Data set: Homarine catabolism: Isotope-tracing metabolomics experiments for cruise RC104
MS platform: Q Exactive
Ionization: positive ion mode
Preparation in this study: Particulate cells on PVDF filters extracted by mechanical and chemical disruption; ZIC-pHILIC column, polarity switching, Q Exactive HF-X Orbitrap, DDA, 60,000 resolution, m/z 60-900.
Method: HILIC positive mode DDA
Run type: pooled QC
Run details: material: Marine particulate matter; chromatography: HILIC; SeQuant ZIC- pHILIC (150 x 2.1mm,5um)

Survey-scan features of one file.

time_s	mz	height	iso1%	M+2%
1286	88.1126	9.5e3	-	-
1286	330.9752	8.0e3	-	-
1286	237.0007	8.0e3	-	-
1287	123.3943	1.7e4	-	-
1287	163.5245	9.9e3	-	-
1287	149.0596	8.4e3	-	-
1287	226.1588	7.9e3	-	-
1289	192.9539	9.4e3	-	-
1289	186.0541	9.2e3	-	-
1289	118.1227	8.9e3	-	-
1289	128.9535	8.7e3	-	-
1289	224.0549	7.9e3	-	-
1290	163.0753	8.2e3	-	-
1291	142.0481	2.0e4	-	-
1291	498.9147	1.0e4	-	-
1291	480.9398	1.0e4	-	-
1291	274.2737	8.9e3	-	-
1291	185.0574	7.7e3	-	-
1293	165.0638	4.1e4	-	-
1294	83.0380	2.7e4	-	-
1294	315.9985	1.1e4	-	-
1294	134.9988	1.0e4	-	-
1294	181.1627	8.8e3	-	-
1294	161.1072	8.3e3	-	-
1296	167.1065	7.8e3	-	-
1296	316.9951	7.7e3	-	-
1298	123.0151	1.1e4	-	-
1298	99.0557	1.1e4	-	-
1300	124.0968	9.2e3	-	-
1300	254.9987	8.1e3	-	-
1301	133.0972	1.1e4	-	-
1301	269.9738	1.0e4	-	-
1301	101.0794	9.1e3	-	-
1301	103.0869	8.7e3	-	-
1301	374.9618	7.9e3	-	-
1303	131.0815	9.9e3	-	-
1303	230.0843	8.8e3	-	-
1304	218.0027	8.9e3	-	-
1304	220.9193	8.0e3	-	-
1305	165.0638	5.1e4	-	-
1305	142.0479	1.9e4	-	-
1305	319.1133	1.3e4	-	-
1307	213.0984	2.6e4	-	-
1307	518.8920	8.6e3	-	-
1307	232.1134	8.2e3	-	-
1308	156.9825	2.0e4	-	-
1308	123.3943	1.6e4	-	-
1308	213.2814	9.6e3	-	-
1308	390.9391	7.8e3	-	-
1311	142.0479	1.9e4	-	-
1311	301.9516	1.2e4	-	-
1311	241.0099	9.5e3	-	-
1311	394.0064	7.5e3	-	-
1312	68.0501	8.7e3	-	-
1312	499.9511	8.5e3	-	-
1312	331.9614	8.5e3	-	-
1314	123.0656	1.3e4	-	-
1315	194.0845	5.2e4	-	-
1315	201.0012	8.3e3	-	-
1317	359.1380	8.5e3	-	-
1317	172.1160	7.9e3	-	-
1318	663.8607	9.7e3	-	-
1318	127.0172	9.2e3	-	-
1318	650.8823	8.5e3	-	-
1319	240.9854	1.3e4	-	-
1319	253.9521	8.7e3	-	-
1319	81.5211	8.4e3	-	-
1319	260.9970	7.8e3	-	-
1321	153.0505	1.0e4	-	-
1322	156.9825	2.3e4	-	-
1322	523.8953	1.9e4	-	-
1322	319.1148	1.3e4	-	-
1322	178.0228	9.1e3	-	-
1324	184.0317	1.0e4	-	-
1324	149.0596	8.7e3	-	-
1325	125.1074	1.1e4	-	-
1325	309.9535	9.6e3	-	-
1325	123.0555	7.8e3	-	-
1327	374.9618	8.5e3	-	-
1328	118.1227	9.7e3	-	-
1328	161.0406	9.3e3	-	-
1328	109.1014	9.3e3	-	-
1328	244.0235	9.2e3	-	-
1328	181.1626	8.1e3	-	-
1328	202.9971	8.1e3	-	-
1330	165.0639	5.1e4	-	-
1330	500.9474	1.1e4	-	-
1330	136.9708	1.1e4	-	-
1330	346.9496	1.0e4	-	-
1331	119.0397	5.8e4	-	-
1331	177.0545	2.3e4	-	-
1331	123.0656	1.1e4	-	-
1331	128.9535	9.6e3	-	-
1331	642.8871	8.8e3	-	-
1331	199.9960	8.7e3	-	-
1332	194.0845	4.3e4	-	-
1332	74.0607	2.6e4	-	-
1332	158.1651	1.0e4	-	-
1332	359.1382	9.3e3	-	-
1335	62.9824	1.0e4	-	-
